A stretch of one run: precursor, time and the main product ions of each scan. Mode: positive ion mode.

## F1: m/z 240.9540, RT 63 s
133.0363  110, 142.9867  83, 158.9600  75, 161.0063  75, 162.9735  999, 164.9286  93, 166.9949  85, 174.9541  81, 177.1112  79, 180.9837  353, 182.0069  83, 183.9774  87, 195.0576  106, 197.9728  83, 198.9888  114, 201.0026  104, 203.9987  79, 215.9470  87

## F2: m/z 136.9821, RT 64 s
62.0097  64, 90.9843  66, 97.0676  66, 97.9955  273, 98.9906  64, 99.0084  65, 105.9576  68, 106.9999  999, 107.9911  68, 108.0160  60, 116.0050  898, 118.0050  80, 119.0080  55, 125.0010  79, 125.0152  140, 126.9628  76, 128.0121  60, 134.9751  79

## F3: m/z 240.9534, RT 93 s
99.0441  38, 124.9906  37, 133.0845  39, 144.9854  43, 146.0013  46, 147.0751  38, 153.9348  37, 153.9669  42, 160.9559  47, 161.0645  44, 162.9737  999, 163.9783  62, 164.9701  132, 180.9835  412, 181.1650  45, 182.9774  40, 198.9951  99, 222.0280  37

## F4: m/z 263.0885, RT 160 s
77.8888  126, 135.0851  102, 147.0780  92, 149.0660  104, 165.0187  100, 183.0991  999, 185.0821  116, 185.1129  159, 196.0517  108, 202.0514  94, 211.0653  96, 221.1045  94, 224.0734  102, 231.1314  102, 233.0747  155, 251.0633  112, 261.0586  98, 261.1294  357

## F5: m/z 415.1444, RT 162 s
131.0474  66, 219.0990  999, 220.0554  116, 220.1031  95, 222.1474  67, 236.1198  70, 237.1105  134, 243.0749  67, 249.1060  66, 259.0883  74, 310.6627  86, 332.1402  74, 336.0759  67, 358.0235  86, 365.7195  70, 369.1105  74, 376.2328  72, 399.1204  67

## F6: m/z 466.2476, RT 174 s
145.0974  107, 153.0228  116, 209.1349  151, 213.1624  122, 227.1472  106, 237.1447  141, 244.0122  117, 251.1244  151, 267.1172  156, 268.1258  109, 338.2625  159, 412.2850  999, 413.2860  454, 430.2963  494, 431.2984  412, 463.2254  220, 464.2239  119, 466.2493  126

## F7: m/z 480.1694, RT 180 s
109.0691  50, 157.0664  40, 179.0470  40, 187.0292  40, 203.1316  52, 249.0234  42, 249.1083  177, 250.1133  71, 251.1249  999, 252.1276  136, 253.1303  41, 302.1657  43, 369.2046  46, 379.1473  43, 400.1730  46, 412.2854  54, 430.2878  41, 478.2199  237

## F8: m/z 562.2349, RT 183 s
107.0422  301, 184.1073  265, 192.0900  274, 202.1218  469, 230.1148  287, 251.1222  340, 327.1555  429, 335.1772  265, 384.2512  278, 387.1096  314, 412.2440  769, 414.2577  561, 445.2261  367, 462.1654  283, 464.0626  261, 464.2425  628, 465.2490  270, 560.2972  999

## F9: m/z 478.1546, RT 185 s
117.0717  495, 145.1020  571, 147.1261  546, 161.0976  605, 202.1175  655, 223.0972  596, 251.1266  588, 260.1427  487, 287.1619  571, 301.1433  529, 354.1364  479, 373.2774  521, 387.1802  613, 417.2307  487, 446.2016  613, 475.1945  487, 475.2694  999, 476.2454  705

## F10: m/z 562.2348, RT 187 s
75.0833  154, 121.0619  202, 219.0985  190, 265.1088  161, 286.1569  164, 319.1512  325, 353.1968  159, 370.2322  292, 384.2511  184, 401.2491  218, 414.2607  999, 415.2637  464, 464.1994  213, 464.2444  377, 465.2466  238, 466.2457  179, 560.1983  182, 560.3004  318

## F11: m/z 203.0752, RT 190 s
114.0313  490, 119.0842  555, 122.0756  555, 125.1020  749, 126.0497  472, 135.0594  444, 145.0527  481, 148.1246  537, 149.0318  481, 161.1278  509, 162.0993  527, 162.9732  999, 163.0533  472, 163.1205  759, 167.0363  537, 179.0607  472, 179.1059  721, 196.7709  453

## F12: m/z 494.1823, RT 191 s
131.0850  273, 193.1006  210, 195.0301  207, 202.1228  266, 221.1130  250, 247.0712  233, 289.1812  329, 315.1819  194, 348.1623  184, 352.1243  240, 352.2301  230, 365.1442  263, 366.1400  197, 384.2496  480, 385.2462  263, 414.2544  197, 491.2345  197, 492.2391  999

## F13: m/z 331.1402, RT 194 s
137.0975  73, 151.1198  105, 161.0621  74, 171.1179  109, 175.1202  74, 179.0771  71, 197.1158  69, 205.1203  83, 209.0965  78, 209.1298  96, 210.0200  77, 235.1264  86, 276.2695  70, 285.1849  91, 305.0858  69, 307.1644  75, 329.1338  226, 329.1726  999

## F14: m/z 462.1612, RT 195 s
137.9307  713, 139.0548  778, 169.0873  739, 199.1116  999, 223.0704  791, 233.1200  830, 253.1135  713, 277.1404  960, 284.1466  739, 302.1490  713, 306.1386  713, 307.0837  947, 329.0929  753, 369.0983  713, 398.2242  986, 416.7714  739, 446.1609  934, 460.1930  753

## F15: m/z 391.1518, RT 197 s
109.0672  416, 129.0703  598, 145.0622  598, 191.0692  431, 195.1050  719, 235.1172  454, 241.1915  416, 249.1399  484, 251.0880  825, 313.0865  492, 330.1801  477, 334.6719  431, 339.0914  424, 340.1806  454, 345.1092  469, 372.1949  787, 374.2098  855, 389.1976  999

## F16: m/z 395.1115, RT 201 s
193.0648  247, 207.0987  999, 209.1151  255, 217.1188  259, 222.1292  259, 231.0938  228, 257.1203  247, 261.1450  259, 303.1589  255, 315.1715  239, 317.1483  351, 319.1507  517, 331.1888  324, 349.1591  710, 362.2287  305, 374.2086  424, 393.1862  262, 393.2259  826

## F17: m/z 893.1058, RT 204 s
233.0854  154, 251.0950  220, 269.0625  279, 269.1059  137, 271.0569  122, 287.0721  862, 288.0750  118, 289.0690  238, 305.0823  543, 307.0810  158, 517.1761  134, 607.1438  717, 608.1461  163, 609.1415  999, 610.1419  222, 611.1367  359, 612.1404  123, 613.1287  133

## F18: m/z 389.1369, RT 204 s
133.0619  98, 149.0951  107, 191.0685  302, 199.0718  94, 205.0823  150, 211.1147  119, 231.0967  347, 245.1159  201, 263.0879  101, 273.1073  242, 285.1467  264, 307.0759  101, 309.0807  999, 310.0860  163, 311.0793  314, 325.1393  92, 343.1514  371, 387.2075  185

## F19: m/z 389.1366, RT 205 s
101.0047  195, 150.0686  222, 151.0365  174, 191.0676  796, 192.0732  293, 199.0883  226, 217.0799  212, 231.0986  448, 245.1125  651, 271.1067  170, 273.1031  189, 285.1484  226, 309.0809  999, 311.0791  297, 325.1381  237, 343.1513  352, 369.1741  189, 374.2161  205

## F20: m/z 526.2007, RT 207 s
109.0673  479, 136.0876  479, 155.0382  495, 221.1009  594, 237.1787  677, 276.1205  891, 292.1090  809, 323.1557  545, 325.2128  528, 328.2270  553, 337.1590  471, 358.1967  537, 370.2354  471, 418.2180  760, 509.2727  636, 523.2576  999, 524.2550  859, 524.3019  694

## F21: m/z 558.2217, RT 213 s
146.1453  549, 149.0975  949, 162.0538  559, 162.0893  539, 165.1259  609, 266.1087  819, 281.1278  729, 305.2008  719, 313.1772  559, 327.1645  869, 378.1685  719, 392.2007  729, 438.2460  779, 450.1912  689, 450.2481  999, 451.2536  709, 540.3040  549, 556.2819  979

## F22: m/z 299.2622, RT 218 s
165.0723  115, 167.0862  142, 171.1250  144, 191.1077  166, 211.0672  128, 212.0903  119, 227.1311  110, 229.0757  130, 229.1569  141, 241.0786  188, 257.2530  122, 268.2627  999, 269.2688  133, 279.1394  115, 281.1949  152, 282.2788  226, 297.1337  164, 297.1831  235

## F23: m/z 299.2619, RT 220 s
112.0195  60, 117.0754  77, 131.0894  98, 147.1192  77, 202.0880  76, 207.1033  71, 211.0654  98, 225.0752  62, 246.1558  60, 257.2439  104, 265.1825  86, 268.2644  999, 269.2669  262, 270.2794  75, 273.0859  71, 279.1277  95, 282.2779  229, 297.1809  118

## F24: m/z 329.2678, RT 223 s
97.0697  91, 119.0884  89, 144.0501  105, 145.1036  98, 153.1286  95, 167.0440  95, 217.2011  155, 219.0964  93, 226.0941  93, 234.1327  95, 239.1293  129, 268.2630  999, 269.2623  304, 285.1344  110, 299.0745  96, 310.9355  100, 313.1763  144, 327.2147  148

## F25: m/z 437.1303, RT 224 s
152.0506  172, 154.0685  181, 161.0931  227, 194.0657  190, 195.0968  157, 244.1303  157, 270.0984  202, 356.1653  219, 368.1596  140, 370.1849  226, 386.2133  131, 388.1917  663, 389.1953  262, 406.2041  999, 407.2032  284, 408.1986  202, 418.2090  153, 434.2449  160

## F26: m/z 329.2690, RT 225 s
99.9772  33, 103.8604  33, 123.1186  39, 148.0155  33, 159.0455  35, 161.1025  31, 217.1942  61, 239.1255  108, 268.2625  999, 269.2675  141, 289.0546  33, 309.2038  43, 327.1544  71, 327.2106  65

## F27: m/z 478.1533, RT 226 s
51.0638  592, 97.0659  569, 146.9017  569, 203.1301  766, 258.1451  557, 261.0969  627, 265.1091  569, 287.1582  766, 288.1636  999, 291.2357  673, 294.0303  604, 301.1571  848, 303.1461  592, 341.1249  557, 344.1824  569, 348.1774  639, 368.2207  662, 460.2145  952

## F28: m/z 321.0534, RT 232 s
140.9691  112, 173.1325  150, 191.1773  199, 211.0683  105, 219.1005  121, 228.1246  112, 240.9857  126, 249.1474  883, 250.1492  104, 251.0976  128, 251.1413  128, 267.2127  105, 273.1823  129, 274.1238  109, 285.1202  999, 319.1512  133, 319.1856  368, 319.2230  186

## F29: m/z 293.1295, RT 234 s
97.1065  66, 121.0675  60, 135.0780  84, 146.0828  60, 160.1352  288, 163.1103  84, 175.0703  60, 179.1407  78, 216.0996  62, 219.0986  999, 220.1038  117, 228.1157  59, 244.1337  66, 259.0943  60, 273.1808  83, 273.2177  80, 291.1194  82, 291.1925  366

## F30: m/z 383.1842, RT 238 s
96.0159  133, 118.0895  163, 156.0397  782, 169.0466  364, 188.0285  173, 213.0899  131, 240.1327  545, 255.1161  237, 269.1346  328, 272.1218  165, 279.1150  131, 281.1374  999, 282.1430  249, 306.1800  181, 309.1657  139, 365.2299  380, 381.1957  183, 381.2599  354

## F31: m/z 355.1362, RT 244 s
105.0748  376, 196.0849  390, 212.1551  376, 215.1440  454, 227.1458  376, 228.7412  383, 233.0866  404, 239.1102  397, 251.0925  397, 255.1121  999, 277.1369  446, 295.1694  510, 297.1447  560, 320.6961  397, 353.1930  432, 353.2036  560, 353.2297  531, 353.2685  425

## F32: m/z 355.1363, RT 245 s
128.0749  592, 139.0125  684, 149.1290  644, 169.1054  750, 175.1413  578, 193.1201  671, 230.1609  578, 249.1432  894, 255.1117  999, 259.1358  697, 281.1053  710, 287.1375  631, 289.0729  657, 294.1601  644, 317.1471  631, 326.2435  592, 335.2257  657, 336.2248  723

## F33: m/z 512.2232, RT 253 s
107.0874  213, 145.1030  155, 153.0671  152, 233.1503  170, 251.2004  160, 268.1156  213, 281.1069  173, 299.1514  181, 311.1848  152, 373.2348  149, 402.2249  735, 403.7324  149, 414.7221  170, 421.2438  176, 446.2195  152, 509.1836  152, 510.1883  197, 510.2828  999

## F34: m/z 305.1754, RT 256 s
93.0725  579, 131.0904  190, 155.0630  194, 156.0931  202, 161.1329  202, 187.1031  210, 199.1481  202, 213.1637  198, 218.1580  241, 225.0841  303, 235.0656  291, 235.1296  202, 247.1214  303, 253.0792  999, 254.0774  225, 264.1960  214, 285.0986  719, 303.1380  241

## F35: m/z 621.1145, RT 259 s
285.1212  131, 286.1241  41, 287.1219  63, 321.0999  999, 322.1038  216, 323.0962  490, 324.0984  113, 325.0950  90

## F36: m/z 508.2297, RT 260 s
123.1135  526, 151.1113  675, 189.1030  473, 203.1303  543, 210.1442  482, 276.1125  631, 283.1187  473, 284.1174  535, 326.0064  561, 357.6803  657, 387.2389  763, 388.1754  552, 402.2284  999, 402.2665  482, 407.8134  482, 423.1126  561, 505.2379  543, 505.4113  666

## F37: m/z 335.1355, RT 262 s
105.0748  117, 131.0836  90, 153.0771  96, 175.1535  113, 183.1177  90, 193.0804  111, 194.0754  92, 207.0774  167, 239.2087  96, 253.1047  999, 254.1083  92, 255.1148  151, 255.1788  92, 270.1321  104, 283.0420  90, 289.2118  90, 293.2155  103, 333.2020  127

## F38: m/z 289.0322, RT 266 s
217.1192  38, 253.0980  999, 254.0995  103, 255.0934  186

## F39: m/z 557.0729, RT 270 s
253.0965  394, 254.0983  58, 255.0946  99, 289.0734  999, 290.0775  174, 291.0714  682, 292.0740  56, 293.0675  78

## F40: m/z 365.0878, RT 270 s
159.1210  37, 174.0659  35, 219.1026  35, 221.1304  36, 237.0989  36, 250.0785  41, 253.0954  212, 254.0996  56, 255.0971  89, 269.1111  55, 277.2894  39, 283.1623  35, 289.0730  999, 290.0775  154, 291.0693  118, 307.0949  36, 363.1903  47, 363.2205  38

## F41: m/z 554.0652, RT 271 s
253.0967  360, 254.0992  36, 255.0928  49, 289.0742  999, 290.0771  84, 291.0709  363

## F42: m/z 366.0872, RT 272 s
100.0746  85, 253.0966  240, 254.0999  46, 255.0933  96, 289.0740  999, 290.0774  138, 291.0715  346, 323.0149  33

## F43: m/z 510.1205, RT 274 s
162.1046  340, 234.0922  399, 239.1976  999, 240.2059  307, 247.1573  289, 253.0948  311, 255.0933  520, 269.0862  293, 276.1237  410, 291.0717  900, 292.0731  271, 293.0701  443, 340.7101  256, 358.2365  370, 376.2476  355, 398.2312  992, 508.2516  267, 508.3013  545

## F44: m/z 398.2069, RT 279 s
102.0553  438, 105.0666  438, 130.1602  400, 155.0060  571, 157.0518  438, 201.1526  456, 289.0657  875, 289.1508  552, 294.1089  447, 295.1542  456, 319.2225  456, 321.0980  999, 323.1003  466, 331.1828  818, 341.1359  418, 348.1959  523, 379.2566  523, 395.2785  951

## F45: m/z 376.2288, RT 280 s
125.0956  515, 166.1569  873, 167.1607  526, 175.1118  473, 180.1146  473, 184.1732  999, 236.1226  494, 250.1559  642, 257.1107  484, 261.1475  642, 261.1774  778, 289.0495  652, 291.1161  494, 333.1633  536, 333.1960  484, 336.1120  547, 345.2008  841, 351.1433  505

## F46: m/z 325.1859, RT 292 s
123.1171  422, 191.1733  348, 233.0813  370, 234.0667  466, 235.2159  340, 256.0609  444, 269.0841  370, 269.1070  392, 279.2322  377, 280.0708  451, 285.2812  666, 302.0393  385, 307.1629  370, 322.7035  348, 323.0517  377, 323.0950  984, 323.1800  999, 323.2184  474

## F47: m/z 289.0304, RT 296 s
135.1186  72, 149.0939  71, 160.1314  95, 161.0249  73, 175.9566  66, 211.8242  78, 215.1039  71, 220.9320  116, 227.0596  66, 249.0919  71, 253.0976  999, 254.1010  186, 255.0933  368, 262.9434  76, 267.0608  94, 273.2249  121, 286.3051  145, 287.1576  104

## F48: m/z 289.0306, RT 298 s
107.0487  69, 132.1228  56, 133.0646  56, 158.1204  60, 187.0875  59, 193.1457  65, 209.1157  84, 210.1075  59, 220.9364  71, 227.0027  60, 253.0962  999, 254.0968  121, 255.0926  311, 256.1049  95, 262.0633  57, 273.1845  63, 273.2142  102, 286.3118  88

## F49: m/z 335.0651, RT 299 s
99.0784  164, 151.1511  164, 171.1059  204, 207.0968  302, 209.0791  161, 247.1300  411, 248.1340  263, 252.0770  181, 253.1048  266, 299.1385  999, 300.2026  168, 301.1324  467, 301.2171  181, 315.1927  276, 321.2680  161, 331.1046  207, 333.2005  230, 333.2418  224

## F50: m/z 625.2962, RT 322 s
211.0785  738, 235.1343  876, 253.1090  707, 281.1386  722, 314.1606  784, 348.0016  999, 365.0404  876, 371.1601  707, 424.8970  953, 498.8790  784, 504.7141  722, 528.2615  830, 564.3503  784, 577.2153  983, 583.9811  738, 585.2273  722, 610.2435  830, 618.8466  891

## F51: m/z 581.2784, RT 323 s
181.0353  884, 209.2178  826, 248.0750  730, 258.1199  999, 262.9283  845, 263.9327  980, 265.0752  826, 267.1073  961, 292.1104  980, 314.1747  768, 331.1634  768, 349.0715  961, 356.3893  788, 389.2766  941, 415.0576  884, 470.6738  826, 506.6563  768, 579.4311  768

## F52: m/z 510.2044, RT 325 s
210.0532  60, 232.0928  93, 237.0958  96, 252.0852  79, 274.1025  60, 292.1151  999, 293.1169  179, 355.0941  60, 381.3273  58, 404.2418  88, 450.2587  97, 454.7798  66, 475.9726  69, 478.2592  131, 492.2682  68, 493.3425  95, 508.2558  68, 508.5434  59

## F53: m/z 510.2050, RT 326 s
143.0806  52, 143.8457  60, 194.0765  74, 206.0918  66, 222.0738  66, 224.0953  55, 232.0987  116, 252.0822  75, 275.1709  58, 292.1152  999, 293.1199  269, 357.3098  61, 393.0387  55, 404.2315  70, 492.2675  143, 493.2737  76, 494.2820  56, 502.7394  53

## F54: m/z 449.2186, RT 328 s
98.9834  948, 158.9611  672, 169.0287  999, 176.0678  827, 192.8363  861, 201.0774  706, 281.1246  810, 312.1456  844, 337.1759  930, 359.1551  741, 366.1507  844, 371.1253  948, 377.1995  672, 384.0558  844, 402.2046  672, 412.2681  792, 447.2524  706, 447.3063  672

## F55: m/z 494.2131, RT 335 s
177.0542  158, 202.0296  164, 231.0779  158, 287.1324  206, 315.3428  164, 339.2475  171, 349.2160  161, 349.2755  193, 356.9074  174, 366.9804  168, 377.2655  264, 393.0031  155, 399.0503  184, 438.3169  155, 441.3097  248, 474.3261  329, 492.2245  168, 492.2726  999

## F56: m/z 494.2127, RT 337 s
211.1561  174, 226.9521  151, 243.1501  143, 273.2068  151, 284.2027  137, 288.9261  240, 320.2560  140, 376.2682  143, 380.2939  211, 410.2664  143, 430.4653  137, 434.2689  217, 454.3592  145, 474.2871  140, 474.3191  299, 491.1917  177, 492.2032  203, 492.2700  999

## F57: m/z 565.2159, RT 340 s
148.0892  325, 173.1018  287, 301.2137  343, 302.2031  300, 327.2428  281, 345.2627  362, 371.2392  356, 372.2301  281, 431.2665  343, 433.1986  356, 469.3028  999, 470.3235  356, 479.2336  293, 522.1718  281, 529.3069  368, 530.3187  293, 562.2563  325, 563.2606  300

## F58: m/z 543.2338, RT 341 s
147.1145  106, 202.1216  132, 238.0383  126, 296.1167  126, 301.1947  145, 338.2256  151, 366.2178  809, 367.2274  389, 368.2221  195, 446.1893  123, 464.2071  999, 465.2036  216, 466.2918  110, 483.2956  709, 484.3026  234, 485.2877  312, 498.4969  113, 507.4997  296

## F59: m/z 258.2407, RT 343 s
54.9255  245, 109.1031  186, 117.0715  186, 138.0364  241, 145.9294  224, 147.1146  199, 157.0798  186, 162.8204  195, 165.1623  292, 167.0525  191, 171.0786  216, 189.1617  275, 199.1461  186, 201.0715  203, 217.1196  220, 236.1570  245, 256.2621  199, 256.3007  999

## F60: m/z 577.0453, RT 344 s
149.0237  999, 177.0514  253, 182.0322  278, 223.0298  229, 267.0123  249, 278.2292  253, 279.1893  313, 291.0638  258, 363.1826  253, 375.1807  283, 378.1778  258, 386.3013  263, 433.8698  278, 434.8320  258, 475.1169  273, 510.2779  333, 520.1501  263, 538.0842  268

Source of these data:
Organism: Cyanobacteria
Mass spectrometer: maXis
Preparation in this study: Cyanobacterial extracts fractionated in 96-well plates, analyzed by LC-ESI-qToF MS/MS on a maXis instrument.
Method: LC-ESI-qToF MS/MS, maXis
Study: Cyanobacteria
Accession: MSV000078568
